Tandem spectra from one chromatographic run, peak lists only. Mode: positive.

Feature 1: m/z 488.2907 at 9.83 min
TOP (over 60%): [485.381	477.339	485.793	485.290	226.957	486.788]
HIGH (25 to 60%): [477.840	486.311	253.291	177.127	315.100	268.848	351.204	421.903	304.118	330.245	166.086	486.388	111.122	173.084	485.258	293.165	285.937	417.180	433.435	238.919	259.035	439.833]

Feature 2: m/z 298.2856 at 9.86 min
TOP (over 60%): [195.123	261.044	252.881]

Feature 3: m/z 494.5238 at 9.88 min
TOP (over 60%): [226.953	491.292]
HIGH (25 to 60%): [333.198	492.294	295.172	158.957	454.343	484.084	492.485	461.277	430.917	199.129	455.315	479.342	128.952	144.074	246.145	269.122	326.212	350.355	491.378	455.141	477.466	357.150]
MID (5 to 25%): [492.548]

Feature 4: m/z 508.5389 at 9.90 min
TOP (over 60%): [437.238	441.318	325.113	505.311	206.161	371.168	114.055	177.114	131.068	255.296	172.111	467.343	97.062	216.936	229.147	377.233	505.385	445.816	212.041	306.890	373.228	476.297	506.388	117.090	283.319	358.272	499.841	387.201]

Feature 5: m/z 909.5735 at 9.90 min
TOP (over 60%): [226.947]
HIGH (25 to 60%): [362.929	634.868	265.971]
MID (5 to 25%): [551.381	566.882	481.561	739.783	904.412	242.926	577.271	625.867	906.561	523.587	905.741	907.550	372.932	442.885	587.482	774.384	319.114	486.252	770.850	776.467	199.154	498.903	522.602	907.148]

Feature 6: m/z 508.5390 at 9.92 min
TOP (over 60%): [437.233	373.214	256.299	499.365	313.893	327.247	391.208	167.008	254.134	253.136	151.100	284.328	502.268	371.165	242.286	133.085	377.073	441.780	226.954	306.890	505.304]
HIGH (25 to 60%): [145.081	342.339	155.063	232.126	302.985	381.195	368.011]

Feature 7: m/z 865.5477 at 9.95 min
TOP (over 60%): [473.113	430.913	862.512	758.445	635.345	288.193	322.857	384.891	242.249	507.100	362.934	510.601	861.554]
HIGH (25 to 60%): [253.871	861.759	201.077	296.249	471.103	546.297	585.497	647.367	846.606	129.110	577.772	591.903	327.114	450.327	284.291]

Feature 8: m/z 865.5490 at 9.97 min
TOP (over 60%): [799.467	430.913	863.518	267.164	226.954	531.210	863.477	465.221	471.106	673.472	442.308	156.078	592.823	837.473	861.542]
HIGH (25 to 60%): [474.116	518.322	733.811	363.184	413.264	591.066	384.197	624.862	795.375	825.031	838.826	129.991	430.413]

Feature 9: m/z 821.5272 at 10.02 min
TOP (over 60%): [226.949]
HIGH (25 to 60%): [158.964	817.655	399.209	818.516	362.937	136.006	800.645	819.651	270.985	227.953	751.970	312.970	654.879	441.838	723.525	190.084	414.255	537.228	552.872	684.872	494.554	522.614	548.959	415.953	431.168	455.284	365.112]

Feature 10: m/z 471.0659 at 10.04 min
TOP (over 60%): [172.116]
HIGH (25 to 60%): [469.312	265.961	128.142	355.197	468.803	383.989	395.228	441.295	298.025	468.538	469.281	428.520	329.161	469.376	116.052	271.084	458.281]
MID (5 to 25%): [158.959	200.954	305.122	336.934	402.232	241.058	468.308	227.968	467.546	405.855]

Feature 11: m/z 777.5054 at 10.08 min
TOP (over 60%): [393.294	413.263	226.952]
HIGH (25 to 60%): [385.236	775.570	150.052	391.299	414.275	775.637	95.082	317.219	325.224	388.850	329.251	224.082	248.015	737.139	385.181	507.225	742.507	173.157	534.258	644.418	440.142	602.545	665.414	711.131	300.983]

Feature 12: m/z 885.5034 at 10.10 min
TOP (over 60%): [495.300]
HIGH (25 to 60%): [413.267	496.304]
MID (5 to 25%): [414.272	494.562	497.306	226.953]
LOW (up to 5%): [498.902	495.568]

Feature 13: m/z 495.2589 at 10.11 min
TOP (over 60%): [226.952	414.269	362.923	413.263]
HIGH (25 to 60%): [492.553	289.907	108.083	493.296	475.303	294.949	407.360	160.990	492.286	321.200	189.016	258.130	273.958	493.567	156.078	249.999	430.234	463.274	329.706	403.722	228.948	270.308	273.119	363.112]

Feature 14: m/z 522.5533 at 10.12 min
TOP (over 60%): [130.160]
HIGH (25 to 60%): [413.271	270.318	135.002]
MID (5 to 25%): [518.489	452.370	520.581	199.092	518.335	130.057	519.386	132.100	411.050	216.930	362.202	503.299	130.993	271.310	284.281	464.547	131.164	411.192	519.345	520.321	133.979	385.945	151.146	437.213]

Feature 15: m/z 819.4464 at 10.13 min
TOP (over 60%): [429.239]
HIGH (25 to 60%): [430.243]
MID (5 to 25%): [431.241	430.913	427.277	414.261	413.267]
LOW (up to 5%): [431.172	815.517	362.920	816.519	200.964	432.168	515.914]

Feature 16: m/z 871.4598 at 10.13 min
TOP (over 60%): [413.268]
HIGH (25 to 60%): [480.550	481.554]
MID (5 to 25%): [481.255	414.268	301.137	362.928	483.312	867.547	804.534	412.791	307.713	373.216	172.023	484.314	226.950	394.888	478.283	356.823	482.257	766.812	869.598	352.881	365.157	424.461	388.933	498.907	208.053]

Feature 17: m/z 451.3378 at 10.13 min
TOP (over 60%): [413.268]
MID (5 to 25%): [414.272]
LOW (up to 5%): [301.143]

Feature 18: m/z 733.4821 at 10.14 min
TOP (over 60%): [158.965	226.951	729.596	731.501	717.629	293.997	144.925]
HIGH (25 to 60%): [227.959	287.311	414.279	109.104	515.909	619.249	238.194	413.276	731.420	179.105	343.230	441.295	461.020	499.965	723.001	597.379	275.917	329.168	354.901	664.829	724.692]

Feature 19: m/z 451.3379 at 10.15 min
TOP (over 60%): [413.265]
MID (5 to 25%): [414.263	414.271	419.251	380.415	449.316	97.101	323.242	391.196	449.276	171.004	174.016	381.299	286.041	413.741	366.375]
LOW (up to 5%): [228.231	419.764	312.326]

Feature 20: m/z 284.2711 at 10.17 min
TOP (over 60%): [124.116	191.186	145.103	266.297	114.990	159.123	247.261	115.056	149.023	212.140	203.031	282.165]
HIGH (25 to 60%): [267.265]

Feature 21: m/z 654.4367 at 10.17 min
TOP (over 60%): [283.265	652.489	650.484	592.494	636.795]
HIGH (25 to 60%): [350.247	466.814	158.967	473.852	226.953	413.309	184.890	284.265	636.469	350.217	651.448	430.913	353.236	488.207	447.907	589.389	652.592	448.897	150.133	222.142	297.164	515.883	612.383]

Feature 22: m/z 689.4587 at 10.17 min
TOP (over 60%): [226.952]
HIGH (25 to 60%): [352.817	687.424	444.238	669.625	686.575	135.006	686.386	556.875	284.278	620.419]
MID (5 to 25%): [575.789	686.905	386.219	265.979	161.015	232.985	311.312	434.265	200.958	226.915	351.167	281.044	241.167	656.485	687.585	590.418	293.203]

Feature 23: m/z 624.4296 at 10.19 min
TOP (over 60%): [370.253	449.294	606.464	622.486	253.006	338.229	621.373	584.387	606.509	607.470	226.951	216.925	315.161	487.223	505.185	320.264	337.239	510.732	459.246	568.490	380.284	536.221	217.036	590.462	613.280	622.677]
HIGH (25 to 60%): [193.161	313.225]

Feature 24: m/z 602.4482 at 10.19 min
TOP (over 60%): [312.253	584.488	294.244	272.257	356.278]
HIGH (25 to 60%): [566.478	102.056	234.224	585.491	132.066	276.227	330.265	235.207	600.345	348.278]
MID (5 to 25%): [135.121	95.086	236.214	331.280	427.331	95.052	169.118	98.064	226.957	295.230	114.053	112.073	537.369]

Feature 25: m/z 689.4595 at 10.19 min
TOP (over 60%): [418.950	371.240	687.427	297.144	317.135	389.656	375.199	686.922	231.197	395.894	521.416	578.304	351.944	465.221	236.130	648.436	656.399	407.963	682.907	283.273	552.827	646.472	150.123	240.914	300.832	158.987	654.906	671.419]

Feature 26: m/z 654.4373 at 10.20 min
TOP (over 60%): [226.953	652.419]
HIGH (25 to 60%): [592.494	570.869	326.302	383.901	294.953	186.117	379.911	325.264	515.911	621.322	362.926	103.039	474.095	514.308	651.410	652.518	431.281	543.262	585.811	605.397	622.354	585.450	340.358	421.892	520.585	244.920]

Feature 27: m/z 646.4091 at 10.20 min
TOP (over 60%): [317.207	359.222]
HIGH (25 to 60%): [318.208	160.033	374.231	360.226	172.119	630.461	202.060	603.094	259.161	304.287	356.212	384.228	376.239	243.939	423.200	375.243	385.794	443.916	577.309	582.311	339.214	379.911	615.351	644.422	375.203]
MID (5 to 25%): [388.859]

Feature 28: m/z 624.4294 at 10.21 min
TOP (over 60%): [621.481	226.953	621.330]
HIGH (25 to 60%): [621.418	622.508	295.979	269.256	557.853	606.466	370.263	503.916	554.357	200.948	556.876	135.001	385.239	586.437	441.250	470.312	513.254	622.424	231.064	431.909	592.388	377.175	451.227	227.953	406.955]

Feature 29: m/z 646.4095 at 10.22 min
TOP (over 60%): [317.206	374.229]
HIGH (25 to 60%): [644.743	205.120	318.212	644.415	361.234	356.219]
MID (5 to 25%): [252.883	373.163	541.828	233.149	328.224	643.420	177.114	643.505	138.026	273.183	492.878	512.117	536.345	595.710	389.150	582.474	176.028	380.874	412.250	302.172]

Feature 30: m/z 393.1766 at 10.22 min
TOP (over 60%): [149.022]
HIGH (25 to 60%): [187.000	283.055	315.157	313.316	150.024	167.060	280.174	149.043	151.005	230.191	333.275	243.937	391.233	391.260	391.311	391.200]

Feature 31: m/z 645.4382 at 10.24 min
TOP (over 60%): [317.205	374.222]
HIGH (25 to 60%): [359.214	318.213	390.264	643.458	311.922]
MID (5 to 25%): [558.279	388.866	240.901	290.880	566.900	285.278	304.261	316.758	473.108	284.301	305.167	341.198	507.141	583.894	623.773	177.109	448.959	642.473	430.910	479.202	216.924]

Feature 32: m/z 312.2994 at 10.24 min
TOP (over 60%): [310.140	267.173	212.142	310.192	243.049]

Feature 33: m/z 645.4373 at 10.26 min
TOP (over 60%): [317.205	643.369]
HIGH (25 to 60%): [574.484	641.593	507.133	95.082	374.225	334.320	120.996	200.101	535.412	268.263	630.477	172.126	334.277	385.873	442.876	461.822	545.429	308.288	641.046	304.680	411.097	599.037	642.418	293.252	444.861	261.091]

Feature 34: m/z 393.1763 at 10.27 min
TOP (over 60%): [149.020]
HIGH (25 to 60%): [316.223	391.204	391.267	265.267	158.970	381.777	300.796	357.224	377.261	389.167	375.814	215.978]

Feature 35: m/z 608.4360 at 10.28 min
TOP (over 60%): [265.956	354.261	472.896	226.957	606.420]
HIGH (25 to 60%): [406.958	605.419	276.995	353.122	192.100	406.913	606.349	604.660	472.819	326.818	419.270	125.879	239.233	332.725	131.086	241.859	306.889	373.061	405.005	523.305	107.965	404.912	501.237]

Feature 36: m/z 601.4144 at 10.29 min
TOP (over 60%): [598.389	230.120	226.947	565.829	359.680	417.240	276.240	430.919	599.444	598.901	405.197	415.241	231.051	281.086	320.850	344.096	221.125	599.408]
HIGH (25 to 60%): [201.948	213.067	535.187	541.293	599.578	141.088	158.962	173.185	467.866	530.438]

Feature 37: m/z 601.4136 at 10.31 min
TOP (over 60%): [226.952	108.077]
HIGH (25 to 60%): [599.391	598.398	598.893	491.200	558.557	243.179	285.191	197.971	261.140	397.101	399.205	583.491	125.099	556.855	464.894	158.964	227.956	242.928	399.344	415.252	455.271	362.917	559.591	569.832	514.857	598.523]

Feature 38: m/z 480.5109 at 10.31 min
TOP (over 60%): [441.299]
HIGH (25 to 60%): [255.135	446.782	254.146	477.091	477.491	478.400	256.304	253.135	307.852	477.282	439.307	343.123	365.158	242.280	477.382	226.951	347.319	377.309	463.239	437.237	105.066	435.305	209.039]
MID (5 to 25%): [442.296]

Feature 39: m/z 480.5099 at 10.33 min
TOP (over 60%): [441.298	253.135	367.161	446.279	460.286	250.166	235.128	256.267	413.362	343.024	387.245	150.126	174.143]
HIGH (25 to 60%): [255.125	441.338	122.098	133.097	194.055	308.189	465.367	373.167	478.253	414.272	308.755	464.513	307.201	316.840	413.313]

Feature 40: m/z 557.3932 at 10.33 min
TOP (over 60%): [555.384	554.870	554.378	555.309	173.160]
HIGH (25 to 60%): [513.342	520.349	553.885	149.960	313.238	375.820	105.073	554.621	521.802	226.945	555.449	286.978	354.895	288.915	515.325	441.258	422.251	456.466	213.054	371.160	420.026	553.594	331.132]

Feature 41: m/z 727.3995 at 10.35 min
TOP (over 60%): [226.955	724.662	724.619	725.533]
HIGH (25 to 60%): [707.461	371.156	370.114	685.438	129.998	162.022	456.842	489.061	725.484	307.176	260.893	447.907	459.344	491.281	686.423	158.962	200.953	320.856	333.246	397.106	450.331	715.917	242.934	552.251]

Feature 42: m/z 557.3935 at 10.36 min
TOP (over 60%): [158.964	354.909	490.817	554.882	550.415	300.835	288.928	555.314	236.971	517.520]
HIGH (25 to 60%): [469.199	518.322	460.231	524.341	546.315	121.065	353.176	128.956	317.155	344.016	376.248	489.157	550.214	555.486	555.359	554.369]

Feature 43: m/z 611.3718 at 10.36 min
TOP (over 60%): [337.856	608.492	609.440	609.297]
HIGH (25 to 60%): [608.480	366.299	474.948	311.308	226.961	609.221	244.214	553.448	283.263	501.230	609.398	576.393	224.095	272.189	270.979	291.271	142.940	163.146	299.081	608.607	609.487	600.433	337.150	436.935]

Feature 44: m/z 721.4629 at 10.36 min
TOP (over 60%): [158.962	226.954]
HIGH (25 to 60%): [401.941	311.944	475.351	515.883	656.497	381.215	265.985	372.180	243.940	294.947	686.368	465.298	171.066	310.926	333.198	510.259	584.458	446.897	447.970	150.131	430.923	447.309	550.256	651.514	450.167	653.389]

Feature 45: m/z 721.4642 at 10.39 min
TOP (over 60%): [226.951]
HIGH (25 to 60%): [515.882	158.971	311.286	151.119	362.921	319.208	235.109]
MID (5 to 25%): [242.929	606.509	636.362	542.475	703.448	346.877	453.879	648.697	305.170	448.909	576.385	719.426	654.583	305.125	213.105	688.380	408.758	719.576	358.143	484.262]

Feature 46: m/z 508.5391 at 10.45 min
TOP (over 60%): [441.294]
HIGH (25 to 60%): [256.300	471.108	226.951	362.926	306.886	506.377	499.368]
MID (5 to 25%): [166.086	397.088	439.139	127.119	311.924	455.525	506.257	374.901	285.298	317.902	443.197	488.403	503.355	242.921	357.198	428.288	447.897	438.840	243.119	431.419]

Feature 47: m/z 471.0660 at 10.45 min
TOP (over 60%): [469.384]
HIGH (25 to 60%): [172.114]
MID (5 to 25%): [116.054	265.956	427.286	468.307	469.291	288.840	207.098	256.938	226.953	402.331	469.270	401.242	287.028	469.223	468.805	240.237	469.326	469.451	153.092	453.341	155.144	225.971	336.932	407.190	360.877	387.196]

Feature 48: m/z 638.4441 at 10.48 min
TOP (over 60%): [226.950	621.488]
HIGH (25 to 60%): [352.246	150.128	362.925	569.316	370.256	283.264	363.927	570.332	430.957	593.660	620.488	158.966	197.979	430.915	356.222	401.960	284.264	448.281	488.659	420.881	503.374	592.396	256.234	308.841	502.187	527.273]

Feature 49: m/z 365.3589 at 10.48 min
TOP (over 60%): [226.950	268.307]
HIGH (25 to 60%): [158.962]
MID (5 to 25%): [162.019	159.974	151.100	121.992	208.208	243.936	320.088	231.090	325.141	362.683	363.256	363.173	184.889	227.954	252.876	327.729	269.310]

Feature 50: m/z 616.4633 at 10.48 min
TOP (over 60%): [598.503	613.337	294.244]
HIGH (25 to 60%): [614.336	312.249	330.262	129.067	599.505	114.057	430.912	580.488	313.139	582.381	238.050	584.409	128.951	374.889	572.323	111.122	297.030	334.273	345.918	353.295	408.923	612.925]
MID (5 to 25%): [313.265	125.153	176.070]

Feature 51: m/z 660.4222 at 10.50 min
TOP (over 60%): [331.221	374.230]
HIGH (25 to 60%): [642.464	332.224	359.216	657.405	304.271]
MID (5 to 25%): [160.034	162.044	389.208	356.228	375.245	226.951	173.022	589.309	657.938	303.267	320.861	657.356	158.963	360.227	413.296	656.982	300.956	339.213	550.760	147.116	246.935]

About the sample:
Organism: Cyanobacteria
Mass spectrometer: maXis
Preparation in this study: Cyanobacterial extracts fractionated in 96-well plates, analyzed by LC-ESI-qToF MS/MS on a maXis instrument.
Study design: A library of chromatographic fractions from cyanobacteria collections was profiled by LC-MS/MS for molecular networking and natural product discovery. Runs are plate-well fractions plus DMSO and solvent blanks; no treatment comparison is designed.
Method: LC-ESI-qToF MS/MS, maXis
Data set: Cyanobacteria
